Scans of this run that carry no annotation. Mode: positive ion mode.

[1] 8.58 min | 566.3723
strong (>30%): 566.3732
medium (5-30%): 227.1998 228.2039 564.4031
weak (<5%): 89.0595 95.0865 133.0846 282.2722 301.2007 305.8789 310.3128 311.2897 312.2977 545.5698 555.3876 563.3620 563.8904 564.5308

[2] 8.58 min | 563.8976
strong (>30%): 227.2009 563.8949
medium (5-30%): 161.1335 183.1736 191.1022 219.1287 228.2016 255.2346 257.1901 279.1928 279.6893 282.2737 301.2090 310.3095 311.3141 345.1691 345.2329 536.4056

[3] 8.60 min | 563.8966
strong (>30%): 227.1992 561.3281
medium (5-30%): 123.1195 165.1673 199.1740 228.2001 282.2805 283.2701 300.2598 310.3052 311.2991 312.3032 327.3504 530.0790 545.4915 561.4791 562.3205 563.8901

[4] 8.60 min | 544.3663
strong (>30%): 227.2014 544.3588
medium (5-30%): 95.0858 133.0896 177.1078 221.0755 228.2051 232.2146 255.2291 291.2260 541.4357 542.4342
weak (<5%): 100.1222 193.1220 219.1734 229.2075 302.7118 531.3359

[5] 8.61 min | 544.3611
strong (>30%): 227.1999 544.3646
medium (5-30%): 117.0893 199.1710 228.2031 540.9337 541.3948
weak (<5%): 103.0535 133.0877 171.1521 181.9541 190.9091 257.2719 272.0476 311.2997 523.4301 540.3739 541.6384

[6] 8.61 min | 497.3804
strong (>30%): 494.5659 495.5717 497.3852
medium (5-30%): 87.0458 98.9847 160.0732 181.0548 190.9025 230.2368 267.1669 478.5011 494.5236 495.4955
weak (<5%): 90.0627 171.1305 207.0854 227.2050 494.2576

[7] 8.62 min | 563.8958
strong (>30%): 116.0738 133.0806 199.1669 227.2045 255.2302 282.2805 283.2701 310.3028 327.3306 427.3135 562.3277 563.8934
medium (5-30%): 123.1180 171.1330 177.1148 183.1761 222.9476 244.1783

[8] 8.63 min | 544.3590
strong (>30%): 544.3608
medium (5-30%): 118.0974 133.0881 172.1499 227.1980 485.3064 525.8582 541.3568 542.3813
weak (<5%): 95.0870 171.1368 184.1787 199.1610 255.2429 271.1960 283.2583 502.3322 542.3430

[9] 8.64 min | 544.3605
strong (>30%): 544.3582
medium (5-30%): 227.1999
weak (<5%): 173.1422 204.1604 255.2330 257.1325 279.2376 280.7807 283.2662 323.2107 338.0989 392.1747 502.8568 506.2068 521.8807 541.4009 541.5574 541.8638

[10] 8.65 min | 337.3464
strong (>30%): 337.3510
medium (5-30%): 81.0710 85.0919 97.1047 99.1154 109.0995 112.1207 113.1347 123.1135 125.0980 179.1777 213.2102 221.0786 228.1509 267.2652 296.2894 319.1511 321.3153

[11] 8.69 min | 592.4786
strong (>30%): 171.1361 199.1707 227.1994 255.2312 310.3085 592.4724
medium (5-30%): 89.9250 117.0499 175.1436 182.1276 253.0072 257.2496 311.3051 327.1130 490.3411 574.4335 589.3847 590.4010

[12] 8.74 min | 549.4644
strong (>30%): 117.0909 175.1311 233.1738
medium (5-30%): 108.0886 115.0734 121.1068 146.1135 199.1717 204.1554 217.2014 227.2053 231.7317 234.1784 311.2958 464.1819 478.3159 508.5451 549.4607

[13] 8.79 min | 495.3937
strong (>30%): 98.9841 267.1652
medium (5-30%): 80.9756 283.1786 286.1868 286.8114 362.1647 377.3454 435.3593 436.3611 445.7739 457.3445 458.3416 475.3961 476.4040 492.4297 493.3286 493.5630

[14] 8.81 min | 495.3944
strong (>30%): 98.9836
medium (5-30%): 267.1701 435.3574 436.3546 457.3349
weak (<5%): 100.9940 284.8084 396.7906 481.2937 495.3937

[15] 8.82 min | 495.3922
strong (>30%): 98.9839 267.1704
medium (5-30%): 268.1760 435.3557 436.3662 457.3381
weak (<5%): 85.1095 99.1127 116.9917 203.1288 212.0453 247.1110 289.1114 423.2341 435.4038 493.4996

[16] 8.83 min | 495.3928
strong (>30%): 98.9844
medium (5-30%): 267.1736 435.3581 436.3582 492.5497
weak (<5%): 77.0087 83.0847 268.1842 359.3501 457.3300

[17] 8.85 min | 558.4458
strong (>30%): 124.0870 126.0647
medium (5-30%): 81.0279 117.0930 123.0931 125.0841 135.1138 175.1290 232.1702 233.1854 303.0875 327.2655 353.2227 381.2867 435.3953 491.4821 515.3400 540.2563

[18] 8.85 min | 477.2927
strong (>30%): 98.9837
medium (5-30%): 116.9936 267.1711 435.3636
weak (<5%): 436.3663

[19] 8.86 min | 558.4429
strong (>30%): 124.0868
medium (5-30%): 115.0784 125.0820 126.0650 171.1145 209.1769 215.1535 351.0628 353.0534 389.3399 435.3613 499.1188 555.3915
weak (<5%): 117.0875 157.0956 173.1328 186.1273 227.1991

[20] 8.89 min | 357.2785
strong (>30%): 357.2738
medium (5-30%): 109.0979 121.1022 139.0750 159.1151 164.1164 173.0849 181.1285 186.8915 187.0951 195.1374 202.1412 215.1821 315.1104 339.2434 355.2476 355.2819 355.3130

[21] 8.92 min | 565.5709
strong (>30%): 117.0908 175.1318 282.2795 310.3106 565.5734
medium (5-30%): 99.0813 115.0746 137.0980 146.1146 229.8973 233.1728 257.1880 281.2897 311.3089 313.1362 327.3459 328.3428 563.3821

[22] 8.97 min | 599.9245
strong (>30%): 124.0888 166.0993 227.2001 255.2258 597.4319 599.9242
medium (5-30%): 95.0838 98.9796 115.0750 165.1133 228.2079 275.1271 351.2392 378.2220 399.3736 519.4492 591.4297 598.4225

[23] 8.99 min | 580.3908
strong (>30%): 580.3872
medium (5-30%): 98.9834 227.1973 251.2432 255.2307 282.2784 283.2729 291.2238 298.1387 324.2915 325.3304 436.3659 447.2960 559.4781 560.4766 561.4830 577.4971 578.4058

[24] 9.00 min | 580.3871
strong (>30%): 580.3892
medium (5-30%): 98.9860 227.1983 255.2321 282.2802
weak (<5%): 81.0307 87.0408 95.0872 133.0843 171.1385 215.1465 233.1777 267.1667 283.2573 324.2858 561.4972 563.5049 577.9133

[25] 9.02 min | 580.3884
strong (>30%): 580.3885
medium (5-30%): 227.2008 255.2331 577.9072 578.4122
weak (<5%): 81.0291 94.8720 98.9828 148.0859 221.1506 256.2357 273.1904 282.2770 283.2766 391.3680 535.5303 563.4928 577.4614

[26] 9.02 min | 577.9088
strong (>30%): 117.0892 175.1301 198.9075 227.1945 228.2022 255.2316 282.2734 575.3737 575.4128 576.3773
medium (5-30%): 87.0427 98.9897 137.1061 151.1174 160.0889 254.1033 307.2598 341.3311

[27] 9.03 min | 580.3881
strong (>30%): 580.3907
medium (5-30%): 98.9821 255.2287 577.9166
weak (<5%): 105.0499 227.2058 228.2024 267.1667 282.2781 283.2657 310.3206 324.2894 433.3980 479.2963 561.4750 564.4966 577.4794 578.4114

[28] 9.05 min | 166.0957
strong (>30%): 124.0864 166.0978
medium (5-30%): 84.0457
weak (<5%): 82.0249 83.0658 120.0809 122.9675 123.0659 125.0793 126.0719 137.0982 138.1018 148.0787

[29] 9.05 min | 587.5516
strong (>30%): 587.5518
medium (5-30%): 116.0788 117.0913 133.0903 175.1304 195.0188 557.9995 584.4283 585.4062 585.4579
weak (<5%): 146.1102 151.1133 296.2899 338.2072 410.2724 526.3265 585.0536 586.0357

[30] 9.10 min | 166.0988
strong (>30%): 124.0866 166.0968
medium (5-30%): 84.0480 125.0875
weak (<5%): 85.0524 95.0753 108.0420 125.0617 125.1084 127.0478 136.0603 149.1081 150.0625 151.0437

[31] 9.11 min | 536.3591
strong (>30%): 101.0700 198.9091 282.2804 536.3636
medium (5-30%): 89.0640 184.9239 199.9050 233.1891 256.2368 293.2061 299.3056 311.2980 363.3161 365.1639 368.0880 435.3663 499.2668 533.8910

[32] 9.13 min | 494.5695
strong (>30%): 98.9841 494.5649
medium (5-30%): 267.1732 435.3577 436.3550
weak (<5%): 80.9735 89.0578 99.1180 116.9923 118.9972 171.1382 227.2156 242.2791 255.2306 268.1819 457.3450 478.1056 492.5261

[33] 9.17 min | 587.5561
strong (>30%): 587.5511
medium (5-30%): 117.0886 584.4581 586.0476
weak (<5%): 137.1041 146.1139 149.0832 175.1293 191.1498 231.1632 275.1592 291.1903 309.3253 405.3780 548.4230 584.3984 585.3027 585.4530

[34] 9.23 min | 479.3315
strong (>30%): 98.9841 479.3276
medium (5-30%): 85.1011 133.0824 267.1742 311.1311 435.3657
weak (<5%): 125.0680 142.9476 208.9079 227.2003 239.0121 252.0510 268.1789 293.2823 381.3331 432.3605 464.2792

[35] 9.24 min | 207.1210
strong (>30%): 165.1139 207.1234
medium (5-30%): 83.0627 84.0426 124.0886 125.0910 148.0879 166.0965 166.1270 189.0782

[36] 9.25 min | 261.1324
strong (>30%): 261.1298
medium (5-30%): 144.0527 149.1366 150.0869 216.1139 235.1126
weak (<5%): 176.1365 259.2841

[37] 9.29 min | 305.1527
strong (>30%): 80.9492 172.0508 201.0724 212.2327 231.1047 244.0757 244.1142 245.0811 258.0075 264.1185 303.0304 303.1451

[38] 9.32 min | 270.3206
strong (>30%): 270.3174
medium (5-30%): 120.0849 141.0842 227.0759 230.1417 252.0710
weak (<5%): 139.0867 159.0651 252.2110 268.2644

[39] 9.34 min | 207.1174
strong (>30%): 207.1208
medium (5-30%): 119.0882 124.0637 124.0861 125.0718 148.0527 148.0890 149.0850 150.0656 164.1233 165.1141 166.0785 167.1139

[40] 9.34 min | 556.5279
strong (>30%): 124.0854 538.5233 539.5173 556.5331
medium (5-30%): 123.0851 126.0663 195.7982 252.2741 266.2844 284.2968 520.5026 536.4806 536.5089 540.5198 553.3434 553.8517 554.4214 554.5023

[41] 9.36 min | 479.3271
strong (>30%): 98.9841 435.3621 479.3217
medium (5-30%): 85.1006 125.1284 244.0388 245.9604 249.1367 256.2606 311.1400 325.9808 421.2080 431.3580 436.3569 470.1844 476.2755 477.2297 477.2771

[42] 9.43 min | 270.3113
strong (>30%): 113.1351 115.0769 125.0809 146.0765 148.0915 155.1822 156.0079 169.0663 178.1199 186.0998 234.0247 268.2703

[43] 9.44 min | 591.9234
strong (>30%): 227.1938 255.2368 283.2647 285.2560 309.3248 315.2234 588.3939 588.5440 589.3882 589.4296 591.9315
medium (5-30%): 81.0320 87.0447 171.1114 315.2838 344.0528 457.3817 467.1434

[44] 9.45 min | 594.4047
strong (>30%): 594.4037
weak (<5%): 157.0942 227.2006 255.2376 256.2333 259.1789 283.2653 284.2729 310.3073 389.2524 482.0408 553.2463 566.8238 591.3641 591.5037 591.9325 592.3898 592.4354

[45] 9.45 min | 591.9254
strong (>30%): 227.1956 255.2312 283.2789 589.4003 590.4037 591.9238
medium (5-30%): 158.1184 195.0129 223.0383 250.1416 323.2122 337.2173 526.1381 588.3701 588.5656 588.8950 589.5558 590.3660

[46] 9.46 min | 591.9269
strong (>30%): 167.2018 183.1762 227.2039 242.1794 255.2305 279.1854 283.2656 310.3126 345.2327 529.4450 588.4143 588.5506 588.9274 589.3470 589.3850 590.0822 590.3966
medium (5-30%): 98.9804

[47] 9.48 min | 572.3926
strong (>30%): 572.3930
medium (5-30%): 227.1985 267.1780 479.3195 570.3270 570.4230
weak (<5%): 122.9358 125.0945 139.0926 164.0748 178.1081 239.0480 255.2318 283.2679 375.2231 456.3075 521.4363 538.3462

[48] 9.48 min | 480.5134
strong (>30%): 480.5182
medium (5-30%): 80.9461 98.9845 124.9395 148.0510 177.1111 195.7771 228.2319 256.2640 281.2971 285.2927 298.0342 311.1304 381.2585
weak (<5%): 94.0247 284.2688 310.3241 460.9850

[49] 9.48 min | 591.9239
strong (>30%): 159.1170 227.2011 229.2153 235.1721 241.0747 310.3138 588.5618 589.3522 589.3842 590.2180 590.3842 591.9255
medium (5-30%): 156.0197 208.1371 311.2928 327.3326 447.7629 589.4281

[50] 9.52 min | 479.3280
strong (>30%): 98.9829 479.3249
medium (5-30%): 116.9931 124.9371 161.1230 226.0548 267.1716 311.1554 435.3599
weak (<5%): 85.1010 126.9397 133.9776 138.0140 142.9354 227.1881 396.9741 436.3508 460.1688

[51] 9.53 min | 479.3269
strong (>30%): 98.9840 479.3253
medium (5-30%): 122.0154 124.9354 142.9431 228.2420 284.2878 284.3331 311.1321 435.3685 462.1099 476.3625
weak (<5%): 173.0148 315.7634 347.1785 414.8670 419.7999 436.9569

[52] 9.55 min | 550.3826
strong (>30%): 479.3290
medium (5-30%): 95.0866 98.9874 101.0678 116.1069 123.1152 131.0893 138.9760 162.0491 227.2019 296.3109 403.2419 480.2787 480.3265 481.0273 547.3450 547.4034 548.3015

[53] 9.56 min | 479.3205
strong (>30%): 98.9836 479.3259
medium (5-30%): 85.0998 267.1776 311.1560 337.1354 435.3636
weak (<5%): 99.1145 116.9956 130.0756 169.1831 229.2085 267.1332 268.1763 280.8501 361.7145 434.9677 436.3503

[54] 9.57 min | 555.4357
strong (>30%): 555.4323
medium (5-30%): 80.9461 124.0900 158.9668 228.2050 248.1689 255.2294 261.1744 297.2929 330.2634 361.3156 392.3057 530.0280 538.3451 547.3872 552.6420 553.8088
weak (<5%): 279.1816

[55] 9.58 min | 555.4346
strong (>30%): 555.4395
medium (5-30%): 87.0460 98.9826 118.0962 124.0914 211.2095 216.9183 225.0392 228.2134 268.0829 282.2774 343.3262 386.0858 510.5197 538.5117 552.6352 553.2903 553.3442

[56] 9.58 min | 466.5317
strong (>30%): 466.5348
medium (5-30%): 167.0886 179.1281 226.0377 239.1455 275.1720 283.0412 284.8257 287.0142 347.2216 391.1902 407.2025 447.2946 464.8964

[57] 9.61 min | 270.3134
strong (>30%): 270.3170
weak (<5%): 109.0998 124.0907 132.9912 147.0114 160.9597 189.1093 199.1248 201.1027 227.0902 229.1585 243.1361

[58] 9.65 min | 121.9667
strong (>30%): 94.0234 94.0701 121.9705

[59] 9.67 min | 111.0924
strong (>30%): 110.0715 111.0910
medium (5-30%): 111.0510 111.0730

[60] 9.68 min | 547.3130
strong (>30%): 479.3245 480.3340
medium (5-30%): 87.0459 189.9796 231.0912 299.3327 305.0262 311.1332 390.0293 443.1692 453.1000 479.7952 481.3289 535.2152 544.4120 545.0271 545.3552 545.4045

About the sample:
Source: Homo sapiens
Mass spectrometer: maXis impact HD
Preparation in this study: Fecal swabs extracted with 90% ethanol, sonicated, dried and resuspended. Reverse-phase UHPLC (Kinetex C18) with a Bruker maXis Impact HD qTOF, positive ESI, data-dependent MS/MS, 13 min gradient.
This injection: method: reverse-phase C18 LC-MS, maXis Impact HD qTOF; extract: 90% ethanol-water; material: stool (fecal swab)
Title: American Gut Phase 1 - Metabolomics
Tags: human, stool, fecal, metabolome
Repository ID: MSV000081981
